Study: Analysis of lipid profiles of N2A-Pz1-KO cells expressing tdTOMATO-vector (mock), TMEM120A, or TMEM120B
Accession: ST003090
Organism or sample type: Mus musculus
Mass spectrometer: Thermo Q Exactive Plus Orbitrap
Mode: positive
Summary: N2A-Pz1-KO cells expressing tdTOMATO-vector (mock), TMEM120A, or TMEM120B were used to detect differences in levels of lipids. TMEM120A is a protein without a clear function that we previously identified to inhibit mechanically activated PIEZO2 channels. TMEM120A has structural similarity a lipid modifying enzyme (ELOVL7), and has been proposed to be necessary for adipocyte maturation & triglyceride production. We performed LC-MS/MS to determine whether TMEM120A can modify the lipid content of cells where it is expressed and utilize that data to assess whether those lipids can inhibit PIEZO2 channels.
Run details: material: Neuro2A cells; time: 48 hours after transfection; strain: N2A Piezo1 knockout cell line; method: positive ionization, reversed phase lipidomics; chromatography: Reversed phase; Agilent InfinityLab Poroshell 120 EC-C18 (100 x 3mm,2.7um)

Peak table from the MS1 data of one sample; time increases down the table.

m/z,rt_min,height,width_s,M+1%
836.6361,13.22,2.7e5,5,-
840.5392,13.22,2.1e5,17,-
777.5816,13.22,2.0e5,5,-
726.9502,13.22,1.9e5,9,-
354.3723,13.23,1.3e6,11,23
1488.0964,13.23,1.0e6,11,-
664.4902,13.23,7.9e5,11,39
856.5843,13.23,5.4e5,24,-
1470.1916,13.23,5.0e5,10,62
799.5444,13.23,4.5e5,12,-
663.5144,13.23,4.4e5,12,-
382.3672,13.23,3.7e5,12,-
679.5459,13.23,3.6e5,12,-
366.3361,13.23,2.9e5,9,-
1435.1192,13.24,1.6e6,8,90
512.5031,13.24,9.5e5,12,-
1498.1396,13.24,9.3e5,8,100
724.5483,13.24,6.3e5,9,-
1597.1228,13.24,6.2e5,9,89
920.6211,13.24,4.4e5,14,-
741.5598,13.24,2.7e5,6,-
1368.0422,13.24,2.1e5,4,-
510.4875,13.26,1.4e6,12,34
822.5840,13.26,7.5e5,15,54
731.0384,13.26,6.0e5,11,-
1580.1083,13.26,4.8e5,12,106
1524.1101,13.26,4.3e5,12,-
797.5986,13.26,4.3e5,14,-
770.5078,13.26,4.2e5,9,74
1621.1213,13.26,4.2e5,11,89
1509.1075,13.26,4.0e5,9,83
236.1124,13.26,3.7e5,20,-
635.5001,13.26,3.1e5,10,-
737.5867,13.26,3.0e5,16,-
585.5559,13.26,2.7e5,11,-
234.0544,13.26,2.5e5,5,-
731.9203,13.26,2.5e5,11,-
732.5966,13.27,1.4e6,13,42
1441.8952,13.27,8.9e5,10,48
1489.1016,13.27,8.5e5,9,-
790.6058,13.27,6.5e5,12,-
314.3047,13.27,6.5e5,12,-
1524.1558,13.27,6.0e5,8,107
1476.0964,13.27,4.3e5,11,85
1682.1460,13.27,3.1e5,8,91
251.1848,13.27,2.7e5,14,-
733.5217,13.29,1.8e6,12,-
537.5235,13.29,4.1e5,11,-
254.2836,13.29,3.9e5,8,-
733.1839,13.29,3.6e5,13,195
682.5606,13.29,3.4e5,12,-
1448.1025,13.29,3.4e5,6,-
793.5399,13.29,2.7e5,16,-
638.5011,13.29,1.8e5,11,-
796.5960,13.30,1.4e6,16,-
696.6488,13.30,1.1e6,13,59
714.5057,13.30,7.8e5,16,-
794.5692,13.30,7.5e5,14,-
270.3149,13.30,6.8e5,9,-
1457.9181,13.30,3.3e5,4,83
833.6725,13.31,1.5e6,12,45
913.5765,13.31,1.4e6,18,-
819.6573,13.31,1.3e6,14,53
1440.8912,13.31,1.1e6,13,-
1623.1385,13.31,8.8e5,11,64
814.5907,13.31,7.8e5,10,-
777.3271,13.31,6.3e5,14,-
770.2243,13.31,3.4e5,8,-
449.3296,13.31,2.8e5,6,-
794.3335,13.31,2.7e5,6,-
380.2788,13.31,2.1e5,5,-
666.6383,13.33,1.4e6,12,-
1237.8134,13.33,1.3e6,13,78
619.4100,13.33,1.2e6,9,61
1522.1045,13.33,9.9e5,11,105
751.5692,13.33,5.1e5,11,-
861.6031,13.33,4.4e5,13,-
755.0357,13.33,3.9e5,11,-
1681.1425,13.33,3.7e5,15,-
502.4460,13.33,3.0e5,10,-
857.5891,13.33,2.9e5,25,-
1461.1348,13.33,2.7e5,7,-
228.1953,13.33,2.2e5,10,-
704.5586,13.34,1.5e6,12,-
1466.9076,13.34,1.0e6,16,87
1538.1132,13.34,8.2e5,9,117
842.5788,13.34,6.9e5,13,-
1548.1180,13.34,5.1e5,11,84
862.5547,13.34,4.7e5,11,-
875.5995,13.34,4.4e5,13,60
292.1020,13.34,3.8e5,11,-
715.5091,13.34,3.4e5,18,-
461.3663,13.34,2.0e5,6,-
385.3457,13.35,9.3e5,10,-
1452.0956,13.35,6.6e5,7,96
425.4458,13.35,5.4e5,12,-
804.3260,13.35,4.8e5,11,-
815.5945,13.35,3.3e5,15,-
946.7178,13.35,2.4e5,5,-
1263.8283,13.37,9.7e5,11,-
750.5644,13.37,7.8e5,11,-
667.6419,13.37,7.6e5,12,-
852.6029,13.37,6.9e5,13,-
785.5767,13.37,6.5e5,4,-
758.6141,13.37,5.7e5,14,-
828.5728,13.37,5.2e5,20,-
732.4916,13.37,5.1e5,12,-
1463.5312,13.37,4.2e5,11,-
822.6112,13.37,3.7e5,13,-
463.3454,13.37,1.9e5,4,-
780.6095,13.38,1.6e6,11,40
757.0534,13.38,1.3e6,9,-
632.4177,13.38,1.1e6,6,63
518.4926,13.38,8.2e5,13,-
859.6885,13.38,7.9e5,12,75
914.5791,13.38,7.4e5,15,-
828.5500,13.38,6.4e5,10,33
657.5808,13.38,5.8e5,15,-
705.5611,13.38,5.6e5,13,-
935.6398,13.38,5.3e5,16,-
591.5705,13.38,5.0e5,11,-
1649.1537,13.38,3.7e5,6,102
1135.8335,13.38,3.7e5,6,-
1502.1141,13.38,3.2e5,7,-
533.8839,13.38,3.0e5,8,-
695.5414,13.38,2.5e5,8,-
732.4442,13.38,2.2e5,11,-
781.0520,13.38,2.0e5,5,-
1564.1297,13.40,9.8e5,10,-
274.0915,13.40,4.9e5,9,-
661.5158,13.40,4.6e5,14,-
537.1651,13.40,4.1e5,7,-
1550.1714,13.40,3.7e5,9,96
1552.1492,13.40,3.4e5,5,116
1483.9338,13.40,2.9e5,11,-
796.5246,13.40,2.8e5,10,-
228.2318,13.40,2.6e5,9,-
1422.0510,13.40,2.6e5,5,-
1154.7580,13.40,2.0e5,6,-
804.5729,13.41,1.3e6,19,58
751.3020,13.41,9.4e5,10,-
620.4133,13.41,4.1e5,8,-
1528.1369,13.41,3.2e5,15,-
804.5504,13.42,1.7e6,10,49
851.5994,13.42,1.1e6,13,-
934.6369,13.42,8.5e5,15,-
770.0610,13.42,8.2e5,10,-
1264.8320,13.42,7.6e5,11,46
866.6256,13.42,5.5e5,14,-
858.5825,13.42,5.2e5,14,-
752.5424,13.42,5.1e5,6,-
768.5790,13.42,5.0e5,6,-
1448.0670,13.42,4.4e5,6,94
786.5035,13.42,4.1e5,11,-
811.2882,13.42,4.1e5,14,-
890.6553,13.42,3.5e5,5,-
1478.1116,13.43,1.2e6,7,83
536.1648,13.43,1.2e6,12,-
1565.1333,13.43,8.3e5,10,-
824.5790,13.43,6.7e5,14,-
737.5678,13.43,6.5e5,11,-
917.6096,13.43,4.3e5,15,-
1384.1085,13.43,4.3e5,8,-
788.3311,13.43,3.4e5,8,-
770.5681,13.45,1.5e6,22,-
695.5675,13.45,1.3e6,10,-
524.5032,13.45,1.1e6,10,46
754.5785,13.45,5.5e5,9,-
1475.1228,13.45,5.1e5,8,-
1535.1744,13.45,4.9e5,8,113
587.4412,13.45,4.0e5,14,-
767.0808,13.45,4.0e5,4,-
528.4618,13.45,3.9e5,11,-
673.5423,13.45,3.6e5,4,-
443.4089,13.45,3.5e5,6,-
794.2612,13.45,3.1e5,10,-
1481.1231,13.45,2.3e5,4,-
460.4355,13.46,8.7e5,11,-
616.5140,13.46,7.7e5,10,-
1514.1828,13.46,7.0e5,6,-
860.5997,13.46,6.8e5,14,-
694.5375,13.46,6.2e5,13,-
764.6151,13.46,6.0e5,14,-
1590.1429,13.46,5.5e5,10,105
1529.1333,13.46,4.2e5,5,-
1439.1233,13.46,3.5e5,3,-
790.6311,13.46,3.3e5,7,-
360.1799,13.46,3.2e5,8,-
290.0810,13.46,3.1e5,6,-
1180.7751,13.46,2.9e5,6,-
1504.1269,13.47,1.3e6,8,94
1445.1621,13.47,9.8e5,8,78
1506.2166,13.47,8.5e5,7,67
1561.1885,13.47,5.5e5,8,90
1499.1726,13.47,5.1e5,7,82
712.4878,13.47,5.0e5,11,-
854.5661,13.47,4.2e5,9,-
725.5087,13.47,4.0e5,9,-
239.1484,13.47,3.2e5,11,-
859.5851,13.47,3.2e5,10,-
1566.1440,13.49,1.7e6,10,97
758.2846,13.49,1.4e6,11,27
811.5917,13.49,1.3e6,10,-
730.5741,13.49,1.3e6,10,-
806.6253,13.49,1.3e6,8,45
800.5788,13.49,1.2e6,11,56
586.4376,13.49,8.6e5,11,-
769.5561,13.49,8.2e5,14,-
1500.1341,13.49,8.1e5,9,104
337.3070,13.49,6.4e5,10,-
845.6731,13.49,5.4e5,16,-
448.3495,13.49,5.3e5,13,-
830.5659,13.50,1.5e6,11,64
633.5811,13.50,1.1e6,11,-
868.6415,13.50,9.9e5,10,52
762.5031,13.50,9.8e5,5,43
1537.1881,13.50,9.7e5,9,96
762.5989,13.50,7.8e5,16,45
911.6396,13.50,6.8e5,11,-
696.5189,13.50,5.6e5,7,-
1283.8177,13.50,5.5e5,7,-
846.6176,13.50,5.1e5,14,-
758.5122,13.50,4.6e5,10,-
1474.0798,13.50,4.3e5,14,-
780.5893,13.50,3.4e5,5,-
1554.1520,13.50,3.4e5,11,-
693.5295,13.50,3.3e5,5,-
798.5616,13.50,3.2e5,14,-
1618.1669,13.50,2.9e5,6,-
802.3471,13.51,1.7e6,10,41
724.5267,13.51,1.7e6,10,44
842.5899,13.51,1.7e6,13,55
775.3109,13.51,1.7e6,10,29
1411.1274,13.51,8.3e5,7,42
812.5193,13.51,5.1e5,9,-
768.2665,13.51,5.0e5,7,-
820.5844,13.51,4.0e5,9,-
388.3416,13.51,3.6e5,6,-
486.4513,13.51,2.8e5,7,-
332.1486,13.51,2.7e5,6,-
371.3577,13.51,2.6e5,5,-
368.3881,13.53,1.4e6,10,-
1471.1781,13.53,1.3e6,8,95
682.2892,13.53,8.6e5,8,-
1530.1436,13.53,8.2e5,9,109
1592.1555,13.53,6.0e5,14,131
877.6151,13.53,5.5e5,13,-
1498.0805,13.53,4.6e5,9,114
228.1954,13.53,3.2e5,8,-
777.5994,13.53,2.9e5,7,-
360.3230,13.53,2.9e5,10,-
444.4043,13.53,2.3e5,8,-
718.6056,13.54,8.5e5,6,-
1527.1532,13.54,8.4e5,9,-
650.5112,13.54,6.6e5,10,-
369.3914,13.54,6.4e5,8,-
804.6096,13.54,4.6e5,12,-
1548.0971,13.54,3.9e5,7,-
634.5844,13.54,3.8e5,10,-
727.9582,13.54,2.9e5,8,-
1543.1477,13.55,1.8e6,16,-
370.3543,13.55,1.5e6,12,-
763.3112,13.55,1.3e6,8,30
497.5034,13.55,1.3e6,6,37
1410.1237,13.55,7.2e5,9,-
1464.1340,13.55,7.2e5,7,79
1524.0966,13.55,6.0e5,6,77
859.6036,13.55,4.3e5,6,-
566.5500,13.55,3.7e5,5,-
817.5410,13.55,3.1e5,11,-
892.3200,13.57,1.5e6,9,52
788.5188,13.57,1.3e6,7,43
1426.1183,13.57,1.0e6,5,76
844.6413,13.57,9.8e5,11,55
582.4723,13.57,8.1e5,8,-
1480.1218,13.57,7.4e5,13,100
753.5847,13.57,6.8e5,20,51
703.5266,13.57,5.8e5,14,-
827.5983,13.57,4.8e5,5,-
632.5089,13.57,4.3e5,10,-
291.3041,13.57,3.8e5,6,-
1487.1728,13.58,1.6e6,6,97
1436.1397,13.58,1.6e6,6,110
1467.1166,13.58,1.3e6,7,-
1526.1489,13.58,9.0e5,9,-
1530.1937,13.58,6.4e5,4,-
1475.0833,13.58,4.1e5,8,-
798.6386,13.58,4.0e5,7,-
363.3227,13.58,3.9e5,6,-
309.3146,13.59,1.9e6,9,18
1528.1828,13.59,1.3e6,3,-
796.5823,13.59,1.2e6,14,74
747.2885,13.59,1.0e6,9,-
1500.0955,13.59,6.9e5,13,121
936.6523,13.59,6.3e5,14,64
269.2833,13.59,6.1e5,10,-
1579.2062,13.59,4.0e5,4,-
746.0613,13.59,3.6e5,7,-
626.4409,13.59,2.5e5,8,-
256.2629,13.59,2.4e5,7,-
1506.1412,13.61,1.1e6,6,97
1462.1560,13.61,8.5e5,10,89
826.5944,13.61,7.5e5,10,-
735.6057,13.61,6.0e5,4,-
821.6723,13.61,5.8e5,6,-
795.5724,13.61,4.8e5,17,-
1484.1026,13.61,4.5e5,10,-
382.4037,13.61,4.3e5,14,-
1568.1563,13.62,1.3e6,18,130
1552.1658,13.62,8.3e5,8,77
1594.1741,13.62,8.1e5,17,-
795.5560,13.62,4.9e5,8,-
1490.9043,13.62,4.9e5,5,-
591.9464,13.62,2.8e5,6,-
759.0706,13.63,1.2e6,7,-
1485.9488,13.63,6.1e5,10,-
1550.1114,13.63,5.1e5,10,-
228.2317,13.63,3.6e5,15,-
752.5795,13.65,1.6e6,7,-
1265.8448,13.65,1.5e6,11,79
633.4260,13.65,1.2e6,4,52
760.5164,13.65,6.6e5,10,-
1491.1837,13.65,6.6e5,4,-
274.0914,13.65,5.6e5,5,-
1532.1586,13.66,1.5e6,6,90
692.5224,13.66,1.0e6,11,-
1595.1789,13.66,7.5e5,16,-
744.5441,13.66,7.5e5,7,-
1508.1525,13.66,6.9e5,8,80
823.6499,13.66,6.8e5,16,-
759.9151,13.66,5.8e5,10,-
659.5970,13.66,5.4e5,10,-
778.5359,13.66,3.0e5,6,-
1581.2223,13.68,1.8e6,10,58
1526.1125,13.68,1.6e6,8,107
842.6234,13.68,1.2e6,10,-
1151.3627,13.68,7.6e5,9,175
1578.1740,13.68,5.2e5,6,-
1138.3538,13.68,4.4e5,5,-
729.6065,13.68,3.7e5,6,-
217.1066,13.68,3.1e5,13,-
822.5999,13.69,8.0e5,13,-
560.5005,13.69,7.8e5,12,-
1476.0958,13.69,5.6e5,9,-
761.6430,13.69,5.0e5,4,-
761.6158,13.70,1.9e6,12,-
835.6876,13.70,7.8e5,10,78
773.0792,13.70,7.0e5,9,-
1502.1098,13.70,6.9e5,13,128
693.5260,13.70,5.2e5,5,-
1196.8232,13.72,1.0e6,13,-
747.5987,13.72,9.9e5,14,-
761.2473,13.72,6.3e5,9,58
625.6234,13.72,5.2e5,12,-
802.5939,13.72,4.9e5,12,-
798.5393,13.72,4.3e5,7,-
379.2513,13.73,6.7e5,19,-
254.2836,13.73,5.6e5,12,-
746.6232,13.73,5.3e5,6,-
1267.8509,13.73,4.3e5,7,-
818.6050,13.74,1.8e6,14,56
530.4773,13.74,1.7e6,11,41
845.6086,13.74,1.5e6,13,-
639.6388,13.74,8.2e5,9,51
777.3746,13.74,7.6e5,5,-
1164.8724,13.74,6.7e5,4,-
1486.1186,13.74,6.0e5,13,-
664.5267,13.74,5.0e5,16,-
1518.1881,13.74,4.8e5,12,-
1486.9523,13.74,4.5e5,10,-
612.1802,13.76,1.4e6,10,34
778.5936,13.76,1.0e6,12,-
761.2571,13.76,8.7e5,3,-
1510.1176,13.76,6.8e5,6,59
343.1532,13.76,6.7e5,7,-
799.2596,13.76,6.2e5,13,173
1493.1754,13.76,5.1e5,14,-
797.6139,13.76,5.1e5,8,-
1195.8201,13.77,1.8e6,13,-
1177.8818,13.77,5.6e5,5,-
1607.2359,13.77,5.3e5,8,-
760.9663,13.77,4.8e5,11,-
949.2828,13.78,1.1e6,10,-
462.3418,13.78,1.0e6,21,-
1487.1219,13.78,6.6e5,7,-
861.6681,13.78,5.6e5,21,-
790.6106,13.79,1.8e6,13,-
785.0836,13.79,1.6e6,11,-
818.3415,13.79,4.5e5,8,-
761.2678,13.81,1.9e6,12,-
1531.1873,13.81,1.8e6,11,-
873.7042,13.81,1.8e6,11,-
1506.1359,13.81,1.3e6,10,45
760.3577,13.81,1.2e6,11,-
1512.1328,13.81,9.8e5,8,-
690.5418,13.81,9.1e5,13,38
791.3426,13.81,4.4e5,16,-
786.5692,13.82,1.9e6,11,-
823.6242,13.82,1.4e6,19,-
1552.1283,13.82,1.3e6,7,96
